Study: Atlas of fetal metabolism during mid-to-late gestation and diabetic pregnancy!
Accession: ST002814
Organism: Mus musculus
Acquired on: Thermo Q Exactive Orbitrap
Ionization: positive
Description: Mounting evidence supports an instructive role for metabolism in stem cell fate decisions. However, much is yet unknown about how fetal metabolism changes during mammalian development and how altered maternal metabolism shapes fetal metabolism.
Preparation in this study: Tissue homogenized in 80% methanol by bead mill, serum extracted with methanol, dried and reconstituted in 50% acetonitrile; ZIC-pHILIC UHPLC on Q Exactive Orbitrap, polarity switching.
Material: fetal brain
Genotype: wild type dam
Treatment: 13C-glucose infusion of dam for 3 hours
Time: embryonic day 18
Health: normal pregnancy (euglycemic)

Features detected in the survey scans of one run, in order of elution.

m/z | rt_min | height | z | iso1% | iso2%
322.0387 | 12.35 | 2.9e4 | - | - | -
212.1114 | 12.35 | 2.3e4 | - | - | -
344.1245 | 12.35 | 2.3e4 | - | - | -
546.1586 | 12.35 | 2.0e4 | - | - | -
828.2540 | 12.35 | 2.0e4 | - | - | -
84.0434 | 12.35 | 1.9e4 | - | - | -
710.3628 | 12.35 | 1.9e4 | - | - | -
244.1901 | 12.35 | 1.5e4 | - | - | -
394.1885 | 12.35 | 1.4e4 | - | - | -
833.2069 | 12.35 | 1.3e4 | - | - | -
310.0865 | 12.35 | 1.3e4 | - | - | -
439.2098 | 12.35 | 1.2e4 | - | - | -
180.0863 | 12.35 | 1.2e4 | - | - | -
171.0535 | 12.35 | 1.1e4 | - | - | -
134.0810 | 12.35 | 1.1e4 | - | - | -
118.0523 | 12.35 | 1.1e4 | - | - | -
226.1073 | 12.35 | 1.1e4 | - | - | -
183.1015 | 12.35 | 1.0e4 | - | - | -
206.1023 | 12.35 | 9.4e3 | - | - | -
122.0601 | 12.35 | 8.6e3 | - | - | -
218.1383 | 12.35 | 7.7e3 | - | - | -
276.0708 | 12.40 | 1.8e5 | 1 | 13 | -
73.9025 | 12.40 | 1.6e5 | - | - | -
212.0142 | 12.40 | 1.5e5 | 1 | 9 | -
286.0553 | 12.40 | 1.3e5 | - | - | -
194.0445 | 12.40 | 1.3e5 | - | - | -
256.1650 | 12.40 | 1.2e5 | - | - | -
258.0604 | 12.40 | 8.6e4 | - | - | -
533.1636 | 12.40 | 8.3e4 | 1 | 22 | -
981.2411 | 12.40 | 7.9e4 | 1 | 44 | 20
400.2434 | 12.40 | 7.7e4 | 1 | 23 | -
397.1081 | 12.40 | 7.6e4 | - | - | -
213.0940 | 12.40 | 7.1e4 | - | - | -
643.1451 | 12.40 | 6.8e4 | - | - | -
876.2137 | 12.40 | 5.8e4 | - | - | -
571.1198 | 12.40 | 5.6e4 | - | - | -
73.3519 | 12.40 | 4.8e4 | - | - | -
383.2166 | 12.40 | 4.7e4 | - | - | -
130.0494 | 12.40 | 4.2e4 | - | - | -
80.5183 | 12.40 | 3.4e4 | - | - | -
743.1035 | 12.40 | 3.0e4 | - | - | -
348.0716 | 12.40 | 2.6e4 | - | - | -
237.1957 | 12.40 | 2.5e4 | - | - | -
172.0966 | 12.40 | 2.4e4 | - | - | -
212.1142 | 12.40 | 2.4e4 | - | - | -
621.6939 | 12.40 | 2.1e4 | - | - | -
73.9014 | 12.40 | 2.1e4 | - | - | -
327.0930 | 12.40 | 2.1e4 | - | - | -
432.2370 | 12.40 | 2.0e4 | - | - | -
400.0531 | 12.40 | 1.9e4 | - | - | -
667.1052 | 12.40 | 1.7e4 | - | - | -
176.0338 | 12.40 | 1.6e4 | - | - | -
166.0495 | 12.40 | 1.5e4 | - | - | -
535.1874 | 12.40 | 1.5e4 | - | - | -
165.0703 | 12.40 | 1.4e4 | - | - | -
422.0353 | 12.40 | 1.3e4 | - | - | -
537.1355 | 12.40 | 1.2e4 | - | - | -
300.2010 | 12.40 | 9.9e3 | - | - | -
129.0658 | 12.40 | 9.8e3 | - | - | -
185.1169 | 12.40 | 9.1e3 | - | - | -
385.0719 | 12.46 | 1.5e5 | 1 | 20 | 10
212.1272 | 12.46 | 1.4e5 | 1 | 7 | -
212.1774 | 12.46 | 1.3e5 | - | - | -
401.0493 | 12.46 | 7.1e4 | 1 | 17 | -
212.0781 | 12.46 | 2.6e4 | - | - | -
382.1999 | 12.46 | 2.4e4 | - | - | -
342.2020 | 12.46 | 2.4e4 | - | - | -
171.1377 | 12.46 | 2.0e4 | - | - | -
262.1432 | 12.46 | 1.4e4 | - | - | -
689.0841 | 12.46 | 1.3e4 | - | - | -
160.1330 | 12.46 | 1.0e4 | - | - | -
104.0990 | 12.46 | 9.5e3 | - | - | -
276.1952 | 12.51 | 9.2e4 | - | - | -
496.1875 | 12.51 | 7.1e4 | - | - | -
382.0140 | 12.51 | 2.3e4 | - | - | -
442.0219 | 12.51 | 2.2e4 | - | - | -
703.0758 | 12.51 | 1.9e4 | - | - | -
212.0503 | 12.51 | 1.8e4 | - | - | -
212.0693 | 12.51 | 1.6e4 | - | - | -
212.1213 | 12.51 | 1.2e4 | - | - | -
220.1818 | 12.51 | 9.9e3 | - | - | -
118.0724 | 12.51 | 7.8e3 | - | - | -
175.1110 | 12.57 | 1.7e5 | - | - | -
366.0398 | 12.57 | 1.4e5 | 1 | 13 | -
407.0539 | 12.57 | 5.7e4 | 1 | 26 | -
175.1029 | 12.57 | 4.6e4 | - | - | -
709.9338 | 12.57 | 3.6e4 | - | - | -
388.0215 | 12.57 | 3.4e4 | - | - | -
423.0310 | 12.57 | 3.4e4 | - | - | -
130.0975 | 12.57 | 2.7e4 | - | - | -
459.0483 | 12.57 | 2.1e4 | - | - | -
74.0236 | 12.57 | 1.2e4 | - | - | -
341.0025 | 12.57 | 8.5e3 | - | - | -
158.0922 | 12.63 | 1.3e5 | 1 | 9 | -
212.0631 | 12.63 | 6.5e4 | - | - | -
518.1710 | 12.63 | 3.1e4 | - | - | -
429.0362 | 12.63 | 2.3e4 | - | - | -
464.0034 | 12.63 | 2.1e4 | - | - | -
253.0959 | 12.63 | 1.9e4 | - | - | -
445.0125 | 12.63 | 1.2e4 | - | - | -
